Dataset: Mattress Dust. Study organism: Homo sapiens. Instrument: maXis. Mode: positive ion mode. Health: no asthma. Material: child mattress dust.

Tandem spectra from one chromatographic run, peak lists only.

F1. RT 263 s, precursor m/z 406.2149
	133.0848	7
	177.1061	4
	189.0431	4
	391.1913	3
	403.7119	9
	404.2054	5
	406.2155	100

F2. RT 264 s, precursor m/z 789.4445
	789.4426	100

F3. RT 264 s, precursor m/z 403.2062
	133.0849	19
	145.0175	17
	177.1100	32
	189.0395	29
	233.0658	19
	321.1195	17
	359.1725	19
	381.2010	19
	391.1589	16
	403.2054	100

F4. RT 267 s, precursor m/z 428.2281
	133.0859	4
	166.0889	3
	177.1099	5
	189.0437	2
	233.0618	3
	425.2172	8
	425.7235	10
	426.2244	3
	426.7141	3
	428.2289	100

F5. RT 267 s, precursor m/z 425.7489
	133.0855	100
	144.0748	89
	166.0881	53
	177.1100	63
	189.0428	55
	196.0848	67
	207.0511	61
	221.1350	53
	277.0925	64
	321.1239	54

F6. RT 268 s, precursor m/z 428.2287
	133.0842	8
	144.0730	5
	177.1075	12
	196.0789	6
	233.0664	4
	305.1594	4
	425.2205	6
	425.7187	7
	428.2276	100

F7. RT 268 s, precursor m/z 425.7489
	133.0840	54
	144.0732	33
	166.0863	37
	177.1073	100
	218.0957	38
	221.1431	45
	233.0685	51
	240.1066	47
	251.0774	29
	403.2017	36

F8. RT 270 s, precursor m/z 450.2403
	133.0853	4
	144.0752	3
	166.0879	3
	177.1076	4
	189.0391	3
	233.0673	2
	251.0803	2
	447.2267	7
	447.7330	8
	450.2402	100

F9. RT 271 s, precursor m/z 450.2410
	133.0848	6
	144.0771	3
	166.0924	4
	177.1115	4
	233.0643	3
	447.2311	6
	447.7362	10
	448.2330	3
	448.7324	3
	450.2412	100

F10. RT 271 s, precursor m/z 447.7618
	102.0687	53
	133.0855	68
	144.0755	55
	177.1111	100
	218.0966	43
	233.0676	78
	240.1117	71
	251.0736	43
	277.0964	56
	425.2241	80

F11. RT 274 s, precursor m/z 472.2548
	133.0856	6
	144.0747	3
	166.0872	4
	177.1083	4
	188.1041	2
	277.0907	2
	447.2313	2
	469.2451	7
	469.7479	4
	472.2540	100

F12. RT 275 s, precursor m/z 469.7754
	133.0855	100
	144.0749	54
	155.0971	40
	166.0878	45
	177.1098	91
	207.0507	36
	218.0926	50
	233.0659	66
	277.0908	59
	447.2269	44
